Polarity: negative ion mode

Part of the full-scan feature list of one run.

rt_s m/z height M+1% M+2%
1012 485.289 1.2e1 - -
1012 183.991 6.1e0 - -
1012 160.921 2.0e0 - -
1013 187.108 3.0e0 - -
1014 142.883 5.1e0 - -
1014 182.861 2.7e0 - -
1017 715.178 9.4e0 - -
1017 166.995 4.8e0 - -
1017 114.094 3.0e0 - -
1018 218.818 4.1e0 - -
1019 125.933 3.0e0 - -
1019 117.871 3.0e0 - -
1019 117.746 3.0e0 - -
1019 790.198 3.0e0 - -
1020 167.876 5.1e0 - -
1020 145.052 3.0e0 - -
1020 117.573 3.0e0 - -
1021 325.188 1.1e1 - -
1021 138.013 5.1e0 - -
1022 102.935 1.6e1 - -
1022 202.861 1.2e1 - -
1022 113.164 2.0e0 - -
1023 485.295 1.1e1 - -
1023 111.009 4.1e0 - -
1023 638.226 2.0e0 - -
1024 176.848 6.1e0 - -
1024 256.108 3.0e0 - -
1025 637.156 1.2e1 - -
1025 116.551 7.1e0 - -
1025 118.997 5.1e0 - -
1025 715.188 5.1e0 - -
1025 653.510 4.1e0 - -
1026 132.927 1.5e1 - -
1026 101.367 3.0e0 - -
1027 248.985 5.1e0 - -
1027 201.152 2.0e0 - -
1028 485.282 1.6e1 - -
1028 116.884 5.6e0 - -
1028 618.962 4.1e0 - -
1029 117.104 8.1e0 - -
1030 116.458 7.0e0 - -
1030 187.101 5.1e0 - -
1030 128.037 4.1e0 - -
1030 180.840 4.1e0 - -
1030 923.233 3.0e0 - -
1032 115.848 5.1e0 - -
1032 218.821 5.1e0 - -
1032 100.898 3.0e0 - -
1033 199.851 2.2e1 - -
1033 178.843 1.3e1 - -
1033 136.893 8.1e0 - -
1033 789.221 6.7e0 - -
1033 117.192 5.1e0 - -
1033 101.034 5.1e0 - -
1034 397.232 9.1e0 - -
1034 312.831 3.0e0 - -
1034 123.907 2.0e0 - -
1034 117.246 2.0e0 - -
1035 144.886 9.1e0 - -
1035 790.214 7.1e0 - -
1035 116.041 5.1e0 - -
1035 183.996 5.1e0 - -
1035 222.850 4.1e0 - -
1036 251.054 4.1e0 - -
1036 101.842 2.0e0 - -
1037 665.169 5.1e0 - -
1037 176.845 3.3e0 - -
1037 117.733 2.4e0 - -
1037 118.358 2.0e0 - -
1038 228.850 8.0e0 - -
1038 715.165 7.1e0 - -
1040 116.097 1.1e1 - -
1040 318.988 5.1e0 - -
1040 100.731 5.1e0 - -
1041 202.860 8.1e0 - -
1041 125.929 7.1e0 - -
1041 268.988 6.0e0 - -
1041 198.827 3.0e0 - -
1041 117.479 3.0e0 - -
1042 713.173 1.8e1 - -
1042 116.186 1.4e1 - -
1042 144.921 1.3e1 - -
1042 501.140 1.2e1 - -
1042 117.015 6.1e0 - -
1042 216.854 5.1e0 - -
1042 116.886 4.1e0 - -
1042 947.223 3.0e0 - -
1042 102.028 2.4e0 - -
1043 368.977 1.5e1 - -
1044 178.849 1.0e1 - -
1044 102.934 8.1e0 - -
1045 132.995 1.4e1 - -
1045 638.147 8.1e0 - -
1045 116.775 5.6e0 - -
1046 118.923 9.5e0 - -
1047 134.898 1.1e1 - -
1048 166.996 5.7e0 - -
1048 101.709 3.0e0 - -
1049 926.251 2.2e1 - -
1049 132.991 1.0e1 - -
1049 114.931 5.1e0 - -
1049 115.047 3.0e0 - -
1049 195.133 2.0e0 - -
1050 299.781 3.0e0 - -
1051 248.979 5.1e0 - -
1052 168.993 1.0e1 - -
1052 116.302 5.7e0 - -
1052 197.851 3.8e0 - -
1052 113.104 2.0e0 - -
1053 713.191 1.6e1 - -
1053 132.928 1.3e1 - -
1053 144.883 6.1e0 - -
1053 176.846 5.1e0 - -
1053 117.510 3.0e0 - -
1054 926.232 2.2e1 - -
1054 425.096 8.3e0 - -
1055 669.493 3.0e0 - -
1057 116.097 1.4e1 - -
1057 318.976 8.1e0 - -
1057 162.893 5.6e0 - -
1058 113.991 1.2e1 - -
1058 168.988 1.1e1 - -
1058 169.876 9.1e0 - -
1060 360.981 1.4e1 - -
1060 114.936 1.2e1 - -
1060 1002.263 7.1e0 - -
1061 926.260 2.0e1 - -
1061 792.858 1.6e1 - -
1061 118.929 1.1e1 - -
1062 140.980 9.1e0 - -
1062 342.878 7.1e0 - -
1063 1151.187 1.3e1 - -
1063 1001.255 8.5e0 - -
1064 810.796 1.6e1 - -
1064 778.830 1.5e1 - -
1064 947.213 1.1e1 - -
1064 642.868 1.1e1 - -
1065 960.818 1.5e1 - -
1065 790.211 1.2e1 - -
1066 605.891 9.1e0 - -
1074 175.871 2.0e1 - -
1074 806.498 1.6e1 - -
1076 470.779 2.3e1 - -
1076 456.767 2.3e1 - -
1076 278.857 1.9e1 - -
1077 174.879 2.4e1 - -
1077 137.010 1.2e1 - -
1078 697.552 2.3e1 - -
1079 754.514 2.3e1 - -
1079 854.445 2.0e1 - -
1079 563.655 2.0e1 - -
1079 308.859 1.9e1 - -
1080 373.754 2.2e1 - -
1080 245.817 1.5e1 - -
1083 332.759 2.3e1 - -
1083 416.755 1.6e1 - -
1084 137.009 2.2e1 - -
1084 214.827 2.1e1 - -
1085 601.603 2.3e1 - -
1085 592.583 2.2e1 - -
1085 661.517 2.1e1 - -
1085 615.586 1.5e1 - -
1086 335.762 2.4e1 - -
1087 730.551 2.2e1 - -
1087 148.902 2.0e1 - -
1087 354.722 2.0e1 - -
1089 646.603 2.3e1 - -
1089 350.864 1.3e1 - -
1090 717.556 2.1e1 - -
1091 260.824 1.9e1 - -
1091 660.500 1.4e1 - -
1092 140.901 2.0e1 - -
1092 378.740 1.8e1 - -
1093 245.821 1.5e1 - -
1094 548.612 1.8e1 - -
1094 419.699 1.4e1 - -
1094 263.864 1.4e1 - -
1094 257.832 1.3e1 - -
1094 611.692 8.1e0 - -
1095 299.793 2.4e1 - -
1095 296.793 2.0e1 - -
1095 433.655 1.9e1 - -
1095 357.712 1.8e1 - -
1095 605.592 1.6e1 - -
1095 642.579 1.5e1 - -
1095 192.890 1.3e1 - -
1095 681.626 9.1e0 - -
1096 403.709 1.8e1 - -
1096 142.898 1.6e1 - -
1096 476.695 1.3e1 - -
1096 604.623 1.2e1 - -
1096 388.833 1.0e1 - -
1097 665.509 1.7e1 - -
1097 455.704 1.6e1 - -
1098 190.926 2.1e1 - -
1098 392.835 1.7e1 - -
1098 542.646 1.2e1 - -
1098 467.782 6.4e0 - -
1099 145.900 1.5e1 - -
1099 454.697 1.4e1 - -
1100 393.836 1.8e1 - -
1100 215.830 1.2e1 - -
1100 516.599 1.1e1 - -
1101 527.679 2.0e1 - -
1101 257.828 1.4e1 - -
1103 187.893 1.7e1 - -
1103 538.712 1.3e1 - -
1103 322.749 7.1e0 - -
1104 364.727 1.7e1 - -
1104 188.889 1.2e1 - -
1105 257.832 1.3e1 - -
1105 500.774 1.2e1 - -
1105 516.630 7.7e0 - -
1106 394.823 1.9e1 - -
1106 190.883 1.9e1 - -
1106 222.828 7.9e0 - -
1107 590.589 1.1e1 - -
1108 509.635 9.1e0 - -
1108 561.605 9.1e0 - -
1108 246.808 7.2e0 - -
1109 310.784 2.1e1 - -
1109 453.699 1.5e1 - -
1110 444.678 1.0e1 - -
1111 423.743 1.2e1 - -
1111 521.602 7.2e0 - -
1112 145.901 1.3e1 - -
1112 418.765 1.3e1 - -
1112 350.851 7.1e0 - -
1112 376.746 5.1e0 - -
1113 247.942 2.3e1 - -
1113 352.856 2.2e1 - -
1114 344.872 1.1e1 - -
1114 568.630 8.1e0 - -
1115 217.834 1.7e1 - -
1115 261.828 1.3e1 - -
1116 102.951 1.8e1 - -
1116 364.721 1.4e1 - -
1116 507.617 9.1e0 - -
1117 449.703 1.8e1 - -
1117 394.832 1.7e1 - -
1119 190.927 1.0e1 - -
1120 103.922 9.1e0 - -
1120 274.861 6.1e0 - -
1121 299.791 2.3e1 - -
1122 452.690 1.6e1 - -
1122 259.831 1.2e1 - -
1123 300.787 2.2e1 - -
1123 433.668 9.7e0 - -
1123 492.759 6.1e0 - -
1124 220.835 1.3e1 - -
1124 444.699 1.2e1 - -
1124 216.824 1.1e1 - -
1124 115.922 4.1e0 - -
1125 533.737 1.1e1 - -
1125 145.897 9.1e0 - -
1125 240.867 7.1e0 - -
1125 559.619 5.2e0 - -
1125 413.702 5.1e0 - -
1127 146.897 2.1e1 - -
1127 298.794 1.7e1 - -
1127 445.691 1.2e1 - -
1127 142.901 1.1e1 - -
1127 245.818 5.1e0 - -
1128 352.860 1.6e1 - -
1128 308.884 7.1e0 - -
1128 442.671 5.8e0 - -
1129 296.779 1.1e1 - -
1130 143.904 1.4e1 - -
1130 214.829 1.0e1 - -
1131 146.935 1.1e1 - -
1131 401.819 8.1e0 - -
1131 555.631 6.1e0 - -
1133 402.710 9.1e0 - -
1133 190.930 9.1e0 - -
1133 430.682 6.1e0 - -
1134 447.793 1.3e1 - -
1135 231.816 5.1e0 - -
1137 102.950 1.9e1 - -
1137 190.891 1.8e1 - -
1137 218.830 1.7e1 - -
1137 367.719 9.9e0 - -
1137 434.645 7.1e0 - -
1137 579.595 3.0e0 - -
1138 441.701 8.1e0 - -
1138 186.887 7.2e0 - -
1138 396.711 5.1e0 - -
1138 601.574 5.1e0 - -
1138 760.634 5.1e0 - -
1139 146.939 1.6e1 - -
1140 447.683 1.2e1 - -
1140 157.929 5.1e0 - -
1141 145.898 9.9e0 - -
1141 188.884 9.7e0 - -
1141 638.684 4.1e0 - -
1142 689.628 4.1e0 - -
1143 142.895 7.1e0 - -
1143 187.946 5.1e0 - -
1143 446.785 4.1e0 - -
1144 305.883 1.1e1 - -
1144 103.925 8.1e0 - -
1144 184.887 8.0e0 - -
1144 502.669 7.1e0 - -
1144 115.921 5.1e0 - -
1145 360.729 1.4e1 - -
1145 129.937 3.0e0 - -
1146 220.837 1.5e1 - -
1146 257.837 7.2e0 - -
1146 429.801 7.1e0 - -
1146 588.588 5.9e0 - -
1146 557.624 5.1e0 - -
1146 246.803 4.1e0 - -
1146 579.595 3.0e0 - -
1147 144.900 2.2e1 - -
1147 404.721 6.2e0 - -
1148 440.688 8.1e0 - -
1148 320.762 5.7e0 - -
1149 492.772 4.1e0 - -
1150 345.875 7.1e0 - -
1150 609.709 5.1e0 - -
1150 475.656 3.2e0 - -
1151 402.822 3.0e0 - -
1152 116.930 8.1e0 - -
1152 556.655 6.1e0 - -
1153 143.897 1.3e1 - -
1154 358.728 1.0e1 - -
1154 363.711 9.1e0 - -
1154 243.817 4.1e0 - -
1154 347.870 3.0e0 - -
1156 102.946 1.5e1 - -
1156 190.888 1.1e1 - -
1156 145.902 9.6e0 - -
1156 457.794 8.1e0 - -
1157 414.770 7.1e0 - -
1157 589.633 6.1e0 - -
1159 298.796 1.3e1 - -
1159 479.695 6.1e0 - -
1159 235.823 5.1e0 - -
1161 251.820 4.1e0 - -
1162 390.826 1.7e1 - -
1162 310.872 5.1e0 - -
1163 408.801 4.1e0 - -
1164 306.879 9.6e0 - -
